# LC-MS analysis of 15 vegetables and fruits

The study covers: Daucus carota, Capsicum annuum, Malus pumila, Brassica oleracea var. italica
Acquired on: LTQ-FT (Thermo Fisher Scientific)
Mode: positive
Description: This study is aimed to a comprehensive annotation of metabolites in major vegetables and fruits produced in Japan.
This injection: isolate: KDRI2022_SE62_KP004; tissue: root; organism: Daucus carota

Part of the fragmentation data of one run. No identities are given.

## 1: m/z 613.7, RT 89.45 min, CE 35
# Major
595.4
# Moderate
203.3, 283.2, 307.4, 351.3, 419.3, 483.6, 525.1, 542.2, 581.6

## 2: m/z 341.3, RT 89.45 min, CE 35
# Major
325.2
# Moderate
307.3

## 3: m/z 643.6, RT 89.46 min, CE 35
# Major
335.4, 441.2, 502.4, 583.8, 585.6, 598.2, 625.4
# Moderate
283.0, 365.5, 435.3

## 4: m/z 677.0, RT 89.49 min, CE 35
# Major
244.8, 281.2, 307.3, 459.2, 584.9, 599.2, 628.3, 631.6, 640.2, 658.5

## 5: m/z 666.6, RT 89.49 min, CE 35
# Major
605.6, 609.1, 610.1, 648.5
# Moderate
322.3, 351.2, 525.2, 599.3, 610.7, 642.9

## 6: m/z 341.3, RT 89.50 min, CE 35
# Major
325.1
# Minor
255.2

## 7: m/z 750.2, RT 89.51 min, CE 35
# Major
349.4, 408.5, 422.4, 476.2, 652.8, 691.3, 714.1, 732.4, 740.8, 749.9

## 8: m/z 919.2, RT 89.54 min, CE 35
# Major
287.0

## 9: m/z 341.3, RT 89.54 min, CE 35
# Major
323.2

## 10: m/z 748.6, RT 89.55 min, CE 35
# Major
423.2, 664.3, 688.3
# Moderate
327.3, 417.5, 517.4, 590.4, 682.1, 689.6, 730.5

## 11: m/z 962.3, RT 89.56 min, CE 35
# Major
582.3, 830.7, 927.8, 944.3
# Moderate
567.6, 572.2, 593.9, 757.1, 861.1, 920.0

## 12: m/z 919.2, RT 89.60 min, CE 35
# Major
287.1

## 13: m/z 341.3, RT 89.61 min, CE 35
# Major
323.2
# Minor
305.1

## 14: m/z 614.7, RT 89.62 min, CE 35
# Major
235.3, 307.2, 444.2, 457.4, 505.2, 561.5, 578.6, 584.0, 596.1, 597.0

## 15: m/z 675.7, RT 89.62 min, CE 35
# Major
496.9, 622.1, 639.8, 657.4, 658.2
# Moderate
467.6, 475.9, 578.4, 602.3, 629.4

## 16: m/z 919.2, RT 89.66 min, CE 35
# Major
287.0

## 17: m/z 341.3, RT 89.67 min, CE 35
# Major
323.2
# Minor
305.3

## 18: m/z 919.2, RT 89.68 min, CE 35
# Major
287.0
# Moderate
288.1

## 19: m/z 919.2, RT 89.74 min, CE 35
# Major
287.1
# Moderate
288.1

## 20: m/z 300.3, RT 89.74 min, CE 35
# Major
282.2

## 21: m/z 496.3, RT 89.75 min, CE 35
# Major
184.0, 478.3

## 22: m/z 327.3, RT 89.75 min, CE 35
# Major
310.2
# Moderate
250.2, 282.3, 292.2
# Minor
214.1

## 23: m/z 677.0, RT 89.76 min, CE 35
# Major
296.9, 371.1, 453.9, 467.1, 591.4, 619.0, 626.8, 640.2, 658.7, 659.6

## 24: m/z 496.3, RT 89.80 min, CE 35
# Major
184.0, 478.4

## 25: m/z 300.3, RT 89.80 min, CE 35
# Major
282.2

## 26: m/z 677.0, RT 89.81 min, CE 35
# Major
269.3, 328.3, 505.5, 545.6, 578.1, 589.2, 640.7, 654.4, 658.4, 659.4

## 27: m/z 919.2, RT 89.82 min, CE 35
# Major
287.1, 288.1

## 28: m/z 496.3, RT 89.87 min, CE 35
# Major
184.1, 478.3

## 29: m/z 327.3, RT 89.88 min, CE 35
# Major
310.2
# Moderate
214.0, 250.2, 282.3
# Minor
292.3

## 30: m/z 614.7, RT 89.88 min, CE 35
# Major
311.2, 403.5, 415.1, 494.4, 524.3, 553.1, 557.5, 596.2, 597.1, 597.7

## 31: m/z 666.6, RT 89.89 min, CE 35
# Major
351.6, 383.7, 447.7, 578.6, 609.3, 610.4, 620.5, 630.1, 631.5, 649.5

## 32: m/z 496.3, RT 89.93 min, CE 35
# Major
183.9, 479.5
# Moderate
185.0, 478.5

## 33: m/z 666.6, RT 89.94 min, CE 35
# Major
220.9, 314.1, 533.2, 558.3, 609.6, 620.1, 625.8, 642.6, 648.6, 649.9

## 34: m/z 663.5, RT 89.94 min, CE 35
# Major
551.2, 607.3
# Minor
495.3, 645.1

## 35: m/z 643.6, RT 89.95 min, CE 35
# Major
323.2, 335.5, 336.5, 404.3, 455.4, 537.5, 607.4, 625.3, 626.5
# Moderate
463.4

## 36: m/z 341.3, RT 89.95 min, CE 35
# Major
325.3
# Moderate
307.2, 324.7

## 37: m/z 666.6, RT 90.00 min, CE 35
# Major
279.8, 443.4, 565.4, 576.8, 578.5, 605.6, 608.2, 617.6, 648.7, 649.5

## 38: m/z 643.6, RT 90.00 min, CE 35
# Major
224.7, 335.3, 355.0, 472.4, 483.3, 545.3, 553.3, 607.3, 625.6
# Moderate
435.7

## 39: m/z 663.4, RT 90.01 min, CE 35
# Major
551.3, 607.2
# Moderate
495.3
# Minor
645.3

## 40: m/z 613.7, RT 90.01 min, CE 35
# Major
311.3, 427.2, 510.2, 579.7, 596.3, 597.2
# Moderate
361.3, 557.6, 560.7, 575.8

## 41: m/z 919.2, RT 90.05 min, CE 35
# Major
287.1

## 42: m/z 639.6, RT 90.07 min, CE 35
# Major
371.3, 387.1, 389.3, 405.2, 406.8, 435.5, 437.5, 539.4, 593.1, 621.4

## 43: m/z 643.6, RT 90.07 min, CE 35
# Major
335.3, 625.3
# Moderate
315.2, 336.4, 425.4, 501.6, 585.4, 602.5, 613.7, 615.7

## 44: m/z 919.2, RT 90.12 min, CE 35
# Major
287.0

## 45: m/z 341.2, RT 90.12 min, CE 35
# Major
323.3

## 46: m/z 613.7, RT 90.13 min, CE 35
# Major
233.3, 307.4, 387.2, 404.9, 407.0, 459.4, 567.4, 579.4, 595.3, 596.3

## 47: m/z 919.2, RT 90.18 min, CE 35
# Major
287.1

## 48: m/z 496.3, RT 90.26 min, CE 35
# Major
184.0, 478.4

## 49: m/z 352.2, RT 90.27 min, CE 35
# Major
311.2, 334.1, 335.3
# Moderate
199.3, 216.4, 223.1, 235.0, 283.8, 293.1, 352.1

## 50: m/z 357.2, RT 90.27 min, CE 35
# Major
257.1
# Moderate
297.2, 339.3
# Minor
315.1

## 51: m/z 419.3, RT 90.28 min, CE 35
# Major
235.0, 401.3
# Moderate
189.1, 207.0, 217.1, 271.0, 318.0, 318.7, 331.2, 345.2

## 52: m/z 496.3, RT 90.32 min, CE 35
# Major
183.9, 478.4

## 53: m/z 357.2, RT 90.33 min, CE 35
# Major
257.1
# Moderate
339.2
# Minor
157.0, 315.2

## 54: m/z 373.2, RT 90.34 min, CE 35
# Major
325.9, 327.3, 354.4, 355.4
# Moderate
211.2, 225.0, 273.1, 282.6, 291.1, 337.1

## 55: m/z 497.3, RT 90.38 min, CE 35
# Major
184.0, 478.4, 479.3
# Moderate
185.0

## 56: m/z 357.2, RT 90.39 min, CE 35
# Major
257.1
# Minor
195.0, 297.0

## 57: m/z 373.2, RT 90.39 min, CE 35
# Major
273.1, 354.4, 355.2
# Moderate
113.0, 187.2, 213.2, 286.2, 291.0, 326.0, 327.2

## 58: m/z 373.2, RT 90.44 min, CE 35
# Major
273.1, 354.3, 355.4
# Moderate
120.8, 280.4, 290.9, 326.2, 330.2, 337.3, 356.6

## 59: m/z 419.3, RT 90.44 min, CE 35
# Major
189.1, 207.1, 217.1, 235.0
# Moderate
318.3, 319.0, 401.2
# Minor
345.1

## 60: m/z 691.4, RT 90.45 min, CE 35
# Major
357.1
# Moderate
257.2

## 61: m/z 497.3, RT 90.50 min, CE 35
# Major
184.0, 478.4, 479.4
# Moderate
185.0

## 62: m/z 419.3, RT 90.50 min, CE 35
# Major
189.1, 234.9
# Moderate
207.1, 217.0, 318.8, 401.2
# Minor
179.1

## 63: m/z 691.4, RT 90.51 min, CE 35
# Major
357.2
# Moderate
257.1

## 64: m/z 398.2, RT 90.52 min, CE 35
# Major
338.3, 356.3, 380.4
# Moderate
265.1, 320.4, 351.9, 362.1, 371.2, 379.6, 389.4

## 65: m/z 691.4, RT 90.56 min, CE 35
# Major
357.1
# Moderate
257.1

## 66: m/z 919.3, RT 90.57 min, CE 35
# Major
287.0

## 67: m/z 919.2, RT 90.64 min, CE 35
# Major
287.0

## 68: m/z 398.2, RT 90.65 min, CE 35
# Major
338.4, 356.3, 380.3, 381.1
# Moderate
258.1, 265.1, 306.3, 352.4, 362.4, 363.2

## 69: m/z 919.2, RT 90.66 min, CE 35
# Major
287.1, 288.1

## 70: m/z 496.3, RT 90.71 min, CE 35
# Major
184.0, 478.3

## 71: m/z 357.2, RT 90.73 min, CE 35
# Major
257.2
# Moderate
339.2

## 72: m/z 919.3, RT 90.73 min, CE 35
# Major
287.0

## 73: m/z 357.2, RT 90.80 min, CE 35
# Major
257.1
# Moderate
339.1

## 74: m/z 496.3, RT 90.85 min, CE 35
# Major
184.0, 478.3

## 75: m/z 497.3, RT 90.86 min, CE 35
# Major
183.9, 478.3, 479.4
# Moderate
185.1

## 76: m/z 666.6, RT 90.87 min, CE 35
# Major
390.4, 519.7, 610.4, 634.1, 648.2
# Moderate
509.4, 608.4, 617.4, 649.0, 649.7

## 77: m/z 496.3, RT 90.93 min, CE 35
# Major
184.0, 479.4
# Moderate
185.0, 478.6

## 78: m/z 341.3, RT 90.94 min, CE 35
# Major
323.2
# Moderate
247.2
# Minor
135.0, 142.9, 187.1

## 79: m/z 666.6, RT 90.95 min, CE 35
# Major
610.4, 639.9, 648.4, 649.4
# Moderate
398.4, 413.5, 442.8, 553.5, 592.6, 632.2

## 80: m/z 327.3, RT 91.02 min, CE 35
# Major
310.2
# Moderate
250.2, 282.3
# Minor
292.2

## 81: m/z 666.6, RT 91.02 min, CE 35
# Major
452.0, 565.3, 587.6, 610.5, 620.7, 633.1, 648.4
# Moderate
609.2, 627.6, 649.5

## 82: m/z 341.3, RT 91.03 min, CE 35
# Major
323.2
# Moderate
173.1, 247.2, 305.3
# Minor
187.0

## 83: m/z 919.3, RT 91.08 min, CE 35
# Major
287.0

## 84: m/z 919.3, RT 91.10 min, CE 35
# Major
287.0, 288.1

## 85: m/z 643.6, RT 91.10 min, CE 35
# Major
335.4, 626.4, 643.5
# Moderate
311.1, 378.5, 471.5, 497.2, 513.3, 602.1, 625.2

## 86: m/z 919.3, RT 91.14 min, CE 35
# Major
287.0

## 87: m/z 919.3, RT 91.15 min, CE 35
# Major
287.1
# Moderate
288.1

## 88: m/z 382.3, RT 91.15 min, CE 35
# Major
304.9, 364.0, 364.8
# Moderate
245.1, 263.2, 308.5, 336.1, 341.0, 346.1, 361.5

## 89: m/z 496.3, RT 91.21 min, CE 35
# Major
184.0, 478.4

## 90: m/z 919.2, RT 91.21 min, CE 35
# Major
287.0

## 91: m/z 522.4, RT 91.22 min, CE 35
# Major
184.0, 504.4

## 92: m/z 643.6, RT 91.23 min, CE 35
# Major
335.6, 607.8, 625.6
# Moderate
336.5, 433.2, 435.2, 555.0, 569.3, 597.5, 628.3

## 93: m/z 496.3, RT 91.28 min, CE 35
# Major
183.9, 478.3

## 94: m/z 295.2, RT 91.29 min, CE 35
# Major
277.1

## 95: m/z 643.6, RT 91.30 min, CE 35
# Major
335.6, 336.5, 625.5
# Moderate
334.9, 356.1, 435.4, 565.1, 587.6, 607.2, 608.6

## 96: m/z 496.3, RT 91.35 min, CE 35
# Major
184.1, 478.4

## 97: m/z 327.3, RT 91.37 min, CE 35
# Major
310.2
# Moderate
250.1, 282.3
# Minor
213.3, 214.1, 269.4

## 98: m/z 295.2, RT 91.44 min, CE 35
# Major
277.2

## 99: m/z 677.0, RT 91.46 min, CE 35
# Major
217.1, 381.0, 508.5, 618.6, 630.6, 632.6, 633.4, 645.1, 658.5, 659.3

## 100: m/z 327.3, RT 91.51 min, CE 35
# Major
310.2
# Moderate
250.3, 269.3, 282.2
# Minor
214.0, 286.3, 292.2
